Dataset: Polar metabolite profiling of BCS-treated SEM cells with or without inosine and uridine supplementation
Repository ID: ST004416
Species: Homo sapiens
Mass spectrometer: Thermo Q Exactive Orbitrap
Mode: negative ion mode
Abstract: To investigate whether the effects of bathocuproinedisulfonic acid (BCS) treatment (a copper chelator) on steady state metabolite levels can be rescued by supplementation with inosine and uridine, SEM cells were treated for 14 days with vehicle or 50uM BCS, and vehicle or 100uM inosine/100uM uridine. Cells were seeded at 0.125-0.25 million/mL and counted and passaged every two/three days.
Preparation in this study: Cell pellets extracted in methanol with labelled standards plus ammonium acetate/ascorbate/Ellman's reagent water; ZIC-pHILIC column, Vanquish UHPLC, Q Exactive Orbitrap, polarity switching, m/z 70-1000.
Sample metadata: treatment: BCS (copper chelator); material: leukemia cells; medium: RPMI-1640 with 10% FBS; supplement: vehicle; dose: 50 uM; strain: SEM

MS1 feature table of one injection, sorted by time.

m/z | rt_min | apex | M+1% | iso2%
88.218 | 4.49 | 1.5e6 | - | -
109.985 | 4.49 | 1.1e6 | - | -
201.997 | 4.53 | 1.4e6 | - | -
154.983 | 4.55 | 1.5e6 | - | -
76.748 | 4.55 | 1.2e6 | - | -
379.006 | 4.58 | 1.7e6 | - | -
198.014 | 4.58 | 1.7e6 | - | -
244.007 | 4.64 | 1.4e6 | - | -
247.977 | 4.66 | 1.1e6 | - | -
151.995 | 4.68 | 1.5e6 | - | -
197.738 | 4.70 | 1.7e6 | - | -
164.019 | 4.74 | 1.5e6 | - | -
305.978 | 4.81 | 1.5e6 | - | -
176.018 | 4.81 | 1.3e6 | - | -
395.045 | 4.83 | 1.5e6 | - | -
227.011 | 4.85 | 1.3e6 | - | -
141.986 | 4.85 | 1.2e6 | - | -
353.974 | 4.87 | 1.7e6 | - | -
153.990 | 4.89 | 1.6e6 | - | -
148.995 | 4.93 | 1.1e6 | - | -
147.031 | 4.95 | 1.7e6 | - | -
137.106 | 4.95 | 9.2e5 | - | -
94.981 | 4.97 | 1.1e6 | - | -
394.763 | 4.99 | 1.4e6 | - | -
90.028 | 4.99 | 1.1e6 | - | -
428.933 | 5.01 | 1.7e6 | - | -
126.969 | 5.01 | 1.4e6 | - | -
311.169 | 5.01 | 1.1e6 | - | -
587.995 | 5.01 | 9.1e5 | - | -
197.007 | 5.01 | 5.2e5 | - | -
80.965 | 5.01 | 5.0e5 | - | -
255.233 | 5.02 | 1.4e6 | - | -
410.959 | 5.02 | 1.2e6 | - | -
822.913 | 5.02 | 1.0e6 | - | -
261.989 | 5.02 | 7.4e5 | - | -
259.965 | 5.04 | 5.7e5 | - | -
203.083 | 5.06 | 7.4e5 | - | -
246.985 | 5.06 | 6.2e5 | - | -
106.997 | 5.08 | 1.7e6 | - | -
310.977 | 5.08 | 7.3e5 | - | -
138.003 | 5.10 | 1.5e6 | - | -
141.986 | 5.10 | 5.1e5 | - | -
178.988 | 5.10 | 5.1e5 | - | -
152.986 | 5.14 | 1.4e6 | - | -
277.944 | 5.14 | 9.2e5 | - | -
294.993 | 5.14 | 7.8e5 | - | -
258.023 | 5.16 | 8.3e5 | - | -
242.005 | 5.18 | 7.7e5 | - | -
167.989 | 5.20 | 7.9e5 | - | -
735.175 | 5.20 | 5.2e5 | - | -
176.985 | 5.22 | 8.4e5 | - | -
292.965 | 5.22 | 8.2e5 | - | -
153.990 | 5.24 | 1.2e6 | - | -
593.982 | 5.24 | 1.1e6 | - | -
108.004 | 5.24 | 9.5e5 | - | -
366.971 | 5.24 | 7.0e5 | - | -
126.987 | 5.24 | 6.0e5 | - | -
262.983 | 5.25 | 1.2e6 | - | -
207.983 | 5.25 | 7.9e5 | - | -
138.992 | 5.29 | 1.2e6 | - | -
595.981 | 5.29 | 9.9e5 | - | -
175.983 | 5.29 | 7.0e5 | - | -
80.980 | 5.29 | 5.0e5 | - | -
625.950 | 5.31 | 1.5e6 | - | -
492.932 | 5.31 | 1.2e6 | - | -
396.934 | 5.31 | 9.2e5 | - | -
277.990 | 5.31 | 7.1e5 | - | -
88.218 | 5.31 | 6.6e5 | - | -
228.997 | 5.33 | 1.0e6 | - | -
88.108 | 5.33 | 7.4e5 | - | -
307.003 | 5.35 | 1.3e6 | - | -
377.053 | 5.35 | 8.9e5 | - | -
94.996 | 5.37 | 1.6e6 | - | -
426.954 | 5.37 | 6.7e5 | - | -
308.967 | 5.37 | 4.8e5 | - | -
197.738 | 5.39 | 4.9e5 | - | -
278.983 | 5.41 | 1.5e6 | - | -
138.969 | 5.41 | 5.7e5 | - | -
141.021 | 5.45 | 1.2e6 | - | -
108.004 | 5.45 | 7.6e5 | - | -
106.997 | 5.47 | 1.0e6 | - | -
154.997 | 5.47 | 8.6e5 | - | -
258.096 | 5.49 | 1.3e6 | - | -
159.031 | 5.49 | 6.6e5 | - | -
261.989 | 5.49 | 5.2e5 | - | -
395.022 | 5.51 | 1.1e6 | - | -
721.159 | 5.51 | 7.6e5 | - | -
76.748 | 5.51 | 3.9e5 | - | -
145.015 | 5.52 | 1.6e6 | - | -
641.945 | 5.54 | 7.5e5 | - | -
243.990 | 5.54 | 5.8e5 | - | -
263.041 | 5.56 | 8.2e5 | - | -
194.012 | 5.56 | 4.0e5 | - | -
94.981 | 5.62 | 6.4e5 | - | -
815.924 | 5.62 | 4.1e5 | - | -
98.994 | 5.62 | 3.3e5 | - | -
380.985 | 5.64 | 6.7e5 | - | -
115.005 | 5.64 | 5.5e5 | - | -
425.003 | 5.64 | 4.4e5 | - | -
226.018 | 5.64 | 4.1e5 | - | -
83.014 | 5.66 | 1.5e6 | - | -
208.987 | 5.66 | 6.6e5 | - | -
157.125 | 5.66 | 4.0e5 | - | -
396.175 | 5.66 | 3.8e5 | - | -
73.029 | 5.66 | 2.6e5 | - | -
288.041 | 5.68 | 1.7e6 | - | -
758.969 | 5.68 | 1.6e6 | - | -
101.025 | 5.68 | 1.6e6 | - | -
71.014 | 5.68 | 1.1e6 | - | -
245.971 | 5.68 | 1.1e6 | - | -
281.051 | 5.68 | 7.7e5 | - | -
339.200 | 5.68 | 6.7e5 | - | -
427.054 | 5.68 | 6.6e5 | - | -
364.052 | 5.68 | 5.3e5 | - | -
365.037 | 5.68 | 4.2e5 | - | -
108.004 | 5.68 | 4.1e5 | - | -
297.153 | 5.68 | 3.9e5 | - | -
685.013 | 5.70 | 3.6e5 | - | -
408.047 | 5.72 | 1.3e6 | - | -
584.977 | 5.72 | 1.1e6 | - | -
373.022 | 5.72 | 8.3e5 | - | -
707.143 | 5.72 | 6.6e5 | - | -
124.989 | 5.72 | 4.7e5 | - | -
118.016 | 5.72 | 3.1e5 | - | -
347.026 | 5.74 | 1.5e6 | - | -
87.884 | 5.74 | 1.5e6 | - | -
130.024 | 5.74 | 1.4e6 | - | -
226.997 | 5.74 | 1.3e6 | - | -
395.167 | 5.74 | 1.2e6 | - | -
154.016 | 5.74 | 1.2e6 | - | -
152.986 | 5.74 | 8.7e5 | - | -
395.184 | 5.74 | 7.9e5 | - | -
257.870 | 5.74 | 6.3e5 | - | -
290.041 | 5.74 | 5.8e5 | - | -
112.014 | 5.74 | 3.8e5 | - | -
394.744 | 5.74 | 2.9e5 | - | -
306.841 | 5.74 | 2.6e5 | - | -
759.973 | 5.76 | 5.5e5 | - | -
735.175 | 5.76 | 4.2e5 | - | -
407.028 | 5.78 | 6.1e5 | - | -
94.995 | 5.78 | 4.0e5 | - | -
189.005 | 5.78 | 2.5e5 | - | -
395.181 | 5.80 | 9.4e5 | - | -
165.042 | 5.80 | 6.8e5 | - | -
124.989 | 5.80 | 5.7e5 | - | -
245.015 | 5.80 | 3.8e5 | - | -
156.997 | 5.80 | 3.3e5 | - | -
401.058 | 5.81 | 2.1e5 | - | -
175.487 | 5.81 | 1.8e5 | - | -
116.073 | 5.83 | 9.2e5 | - | -
427.940 | 5.83 | 8.3e5 | - | -
234.034 | 5.83 | 8.3e5 | - | -
596.977 | 5.83 | 2.7e5 | - | -
307.048 | 5.85 | 9.8e5 | - | -
378.970 | 5.85 | 5.4e5 | - | -
708.147 | 5.85 | 2.1e5 | - | -
212.984 | 5.85 | 1.9e5 | - | -
428.932 | 5.87 | 8.1e5 | - | -
122.087 | 5.87 | 8.0e5 | - | -
242.177 | 5.87 | 3.7e5 | - | -
372.026 | 5.87 | 3.0e5 | - | -
377.053 | 5.87 | 2.8e5 | - | -
200.998 | 5.87 | 2.3e5 | - | -
269.039 | 5.87 | 2.2e5 | - | -
379.978 | 5.89 | 5.7e5 | - | -
76.748 | 5.89 | 1.4e5 | - | -
395.022 | 5.91 | 6.4e5 | - | -
144.003 | 5.91 | 4.5e5 | - | -
110.026 | 5.91 | 3.7e5 | - | -
760.968 | 5.91 | 2.9e5 | - | -
722.162 | 5.91 | 2.7e5 | - | -
182.996 | 5.91 | 1.6e5 | - | -
394.915 | 5.93 | 8.2e5 | - | -
187.043 | 5.95 | 5.2e5 | - | -
395.184 | 5.95 | 3.0e5 | - | -
126.021 | 5.95 | 2.1e5 | - | -
395.045 | 5.97 | 4.0e5 | - | -
406.991 | 6.01 | 1.6e5 | - | -
120.071 | 6.03 | 6.2e5 | - | -
294.993 | 6.03 | 3.7e5 | - | -
306.051 | 6.03 | 2.3e5 | - | -
123.010 | 6.03 | 1.5e5 | - | -
151.995 | 6.05 | 2.3e5 | - | -
88.107 | 6.06 | 4.3e5 | - | -
154.997 | 6.06 | 2.4e5 | - | -
108.004 | 6.06 | 2.2e5 | - | -
395.176 | 6.08 | 1.1e6 | - | -
395.994 | 6.08 | 8.9e5 | - | -
394.760 | 6.08 | 8.4e5 | - | -
152.986 | 6.08 | 8.1e5 | - | -
277.944 | 6.08 | 5.5e5 | - | -
408.059 | 6.08 | 3.2e5 | - | -
417.950 | 6.08 | 3.0e5 | - | -
258.091 | 6.08 | 2.0e5 | - | -
88.108 | 6.08 | 1.7e5 | - | -
90.327 | 6.10 | 1.7e5 | - | -
814.921 | 6.12 | 1.2e6 | - | -
834.904 | 6.12 | 5.3e5 | 45 | -
395.045 | 6.12 | 4.2e5 | - | -
137.106 | 6.12 | 1.6e5 | - | -
